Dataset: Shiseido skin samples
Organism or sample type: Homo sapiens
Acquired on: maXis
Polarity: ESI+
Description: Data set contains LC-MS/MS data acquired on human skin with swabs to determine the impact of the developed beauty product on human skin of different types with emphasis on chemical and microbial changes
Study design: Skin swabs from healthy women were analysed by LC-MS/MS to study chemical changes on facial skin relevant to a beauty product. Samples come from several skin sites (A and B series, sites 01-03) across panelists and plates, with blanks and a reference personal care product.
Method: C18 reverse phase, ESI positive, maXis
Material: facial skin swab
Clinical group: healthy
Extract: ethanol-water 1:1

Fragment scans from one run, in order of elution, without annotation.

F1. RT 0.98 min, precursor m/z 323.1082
{"mass": [148.988, 157.080, 173.041, 180.010, 183.115, 187.010, 189.020, 190.078, 205.016, 206.027, 207.034, 219.052, 227.084, 234.071, 266.068, 278.081, 289.195, 323.112],
 "i": [7, 8, 7, 9, 11, 9, 13, 7, 13, 7, 43, 7, 10, 8, 9, 9, 7, 100]}

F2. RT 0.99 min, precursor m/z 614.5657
{"mass": [154.073, 189.039, 207.059, 281.022, 307.141, 308.138, 332.118, 345.004, 346.997, 358.991, 368.030, 399.439, 436.982, 437.062, 449.220, 547.539, 550.922, 556.529],
 "i": [100, 20, 21, 26, 25, 21, 31, 21, 30, 20, 16, 33, 18, 16, 19, 100, 10, 24]}

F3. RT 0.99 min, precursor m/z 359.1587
{"mass": [157.082, 157.122, 195.048, 205.031, 213.060, 215.134, 223.066, 223.106, 224.994, 225.072, 225.102, 238.093, 241.018, 241.058, 242.008, 245.056, 259.066, 311.136],
 "i": [100, 8, 7, 8, 10, 6, 13, 7, 24, 7, 7, 7, 6, 18, 7, 7, 6, 25]}

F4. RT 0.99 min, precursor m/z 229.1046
{"mass": [104.029, 113.037, 116.069, 124.041, 142.038, 162.060, 162.988, 163.063, 207.030],
 "i": [17, 16, 28, 21, 18, 100, 13, 15, 73]}

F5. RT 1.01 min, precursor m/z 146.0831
{"mass": [99.042, 108.060, 118.065, 125.025, 126.068, 135.049, 146.083],
 "i": [15, 22, 19, 14, 4, 9, 100]}

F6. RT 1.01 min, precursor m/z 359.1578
{"mass": [157.081, 158.089, 163.079, 177.105, 188.090, 195.054, 212.080, 213.100, 213.156, 223.053, 223.087, 223.111, 224.995, 225.070, 226.078, 241.057, 320.969, 339.783],
 "i": [100, 22, 6, 5, 5, 8, 6, 6, 5, 9, 5, 5, 5, 5, 9, 15, 7, 5]}

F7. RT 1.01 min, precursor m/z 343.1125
{"mass": [154.067, 157.080, 191.055, 207.048, 207.131, 208.108, 209.069, 211.093, 227.036, 227.082, 229.037, 247.039, 272.008, 305.127, 307.140, 308.120, 325.153, 343.114],
 "i": [13, 10, 26, 28, 9, 12, 30, 9, 61, 11, 8, 9, 7, 8, 100, 7, 9, 19]}

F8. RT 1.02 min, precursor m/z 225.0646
{"mass": [90.948, 109.068, 118.096, 139.028, 145.068, 148.093, 154.073, 157.080, 165.036, 173.044, 179.065, 197.077, 223.075],
 "i": [28, 45, 38, 31, 44, 12, 23, 34, 28, 24, 42, 100, 33]}

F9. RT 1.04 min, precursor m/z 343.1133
{"mass": [127.048, 151.031, 154.071, 167.015, 173.046, 190.998, 191.058, 192.063, 200.138, 209.069, 226.966, 227.036, 228.040, 280.017, 307.146, 308.146, 341.165, 343.118],
 "i": [17, 13, 19, 14, 23, 13, 14, 17, 13, 36, 13, 78, 14, 19, 100, 17, 14, 50]}

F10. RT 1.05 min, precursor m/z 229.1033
{"mass": [116.068, 124.035, 130.969, 133.041, 154.074, 162.057, 166.999, 206.181, 207.031, 208.034, 211.103, 211.128, 229.102],
 "i": [41, 68, 26, 48, 50, 100, 30, 9, 62, 21, 32, 24, 45]}

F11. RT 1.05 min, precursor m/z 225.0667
{"mass": [121.024, 139.034, 148.987, 157.080, 165.032, 166.960, 181.066, 184.972, 193.035, 197.075, 202.939, 207.982, 223.081],
 "i": [14, 32, 12, 36, 26, 13, 17, 16, 16, 100, 17, 12, 15]}

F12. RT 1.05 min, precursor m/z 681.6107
{"mass": [154.074, 155.080, 191.051, 222.126, 233.077, 246.932, 307.138, 364.929, 376.835, 459.100, 515.399, 527.909, 533.278, 547.530, 548.049, 556.532, 557.024, 614.566],
 "i": [88, 7, 9, 7, 7, 11, 19, 9, 8, 7, 7, 8, 7, 100, 27, 19, 14, 18]}
